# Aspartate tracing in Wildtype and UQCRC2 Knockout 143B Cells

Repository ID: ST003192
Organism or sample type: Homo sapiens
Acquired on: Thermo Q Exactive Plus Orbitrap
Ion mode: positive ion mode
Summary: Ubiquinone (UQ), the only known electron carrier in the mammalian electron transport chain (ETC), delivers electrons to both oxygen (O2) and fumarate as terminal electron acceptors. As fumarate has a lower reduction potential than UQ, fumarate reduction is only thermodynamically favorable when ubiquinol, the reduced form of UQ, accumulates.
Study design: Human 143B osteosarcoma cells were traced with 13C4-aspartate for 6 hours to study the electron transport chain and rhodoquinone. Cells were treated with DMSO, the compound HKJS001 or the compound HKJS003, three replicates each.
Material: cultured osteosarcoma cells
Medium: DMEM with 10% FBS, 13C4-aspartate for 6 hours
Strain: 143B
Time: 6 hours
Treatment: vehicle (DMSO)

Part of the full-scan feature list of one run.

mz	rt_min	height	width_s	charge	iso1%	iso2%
74.097	13.54	1.2e7	9	-	-	-
118.086	13.54	1.1e6	28	-	-	-
215.154	13.57	4.5e5	7	-	-	-
157.079	13.57	3.6e5	6	-	-	-
123.055	13.59	4.0e6	22	-	-	-
123.040	13.69	1.4e6	13	-	-	-
74.097	13.71	1.1e7	15	-	-	-
123.055	13.71	4.1e6	16	-	-	-
100.112	13.71	2.2e6	32	-	-	-
130.159	13.81	3.1e6	10	-	-	-
123.040	13.81	1.4e6	7	1	12	-
215.154	13.86	7.4e5	7	1	14	-
157.079	13.86	4.1e5	13	-	-	-
74.097	13.91	1.1e7	15	-	-	-
130.159	13.91	3.1e6	6	-	-	-
123.040	13.91	1.4e6	10	-	-	-
88.076	14.03	1.2e7	31	-	-	-
123.040	14.05	1.3e6	12	1	14	-
171.149	14.15	8.4e6	32	-	-	-
74.097	14.17	1.1e7	23	-	-	-
123.040	14.37	1.3e6	13	-	-	-
123.040	14.47	1.3e6	10	-	-	-
88.076	14.49	1.3e7	28	-	-	-
74.097	14.49	1.2e7	10	-	-	-
123.055	14.61	4.3e6	47	-	-	-
123.040	14.73	1.3e6	6	1	13	-
74.097	14.76	1.3e7	16	-	-	-
88.076	14.76	1.2e7	16	-	-	-
123.055	14.76	4.4e6	23	-	-	-
74.097	14.85	1.1e7	7	-	-	-
130.159	14.88	3.4e6	68	-	-	-
123.040	15.02	1.3e6	57	1	12	-
131.086	15.05	1.1e6	121	-	-	-
88.076	15.12	1.2e7	28	-	-	-
184.073	15.12	9.7e6	4	-	-	-
147.076	15.12	6.0e6	4	-	-	-
130.159	15.12	3.8e6	54	-	-	-
113.108	15.12	3.2e6	121	-	-	-
137.071	15.12	1.4e6	4	-	-	-
84.045	15.12	9.5e5	4	-	-	-
90.092	15.12	9.0e5	48	-	-	-
143.118	15.12	7.3e5	4	-	-	-
104.107	15.12	4.8e5	6	-	-	-
116.071	15.12	3.6e5	6	-	-	-
101.108	15.12	3.4e5	6	-	-	-
74.097	15.15	1.3e7	9	-	-	-
171.149	15.15	8.4e6	7	-	-	-
157.079	15.15	4.6e5	6	-	-	-
88.076	15.17	1.1e7	6	-	-	-
74.097	15.29	1.3e7	6	-	-	-
215.154	15.34	5.5e5	7	-	-	-
74.097	15.41	1.2e7	7	-	-	-
90.092	15.53	8.4e5	19	-	-	-
88.076	15.58	1.2e7	7	-	-	-
74.097	15.58	1.1e7	6	-	-	-
74.097	15.66	1.2e7	10	-	-	-
123.040	15.78	1.2e6	6	-	-	-
88.076	15.85	1.3e7	15	-	-	-
171.149	15.87	8.5e6	34	-	-	-
123.040	15.87	1.1e6	7	-	-	-
123.055	15.95	4.5e6	15	-	-	-
157.079	16.04	3.9e5	13	-	-	-
215.154	16.04	3.1e5	15	-	-	-
171.149	16.09	8.8e6	23	-	-	-
215.154	16.46	3.6e5	6	-	-	-
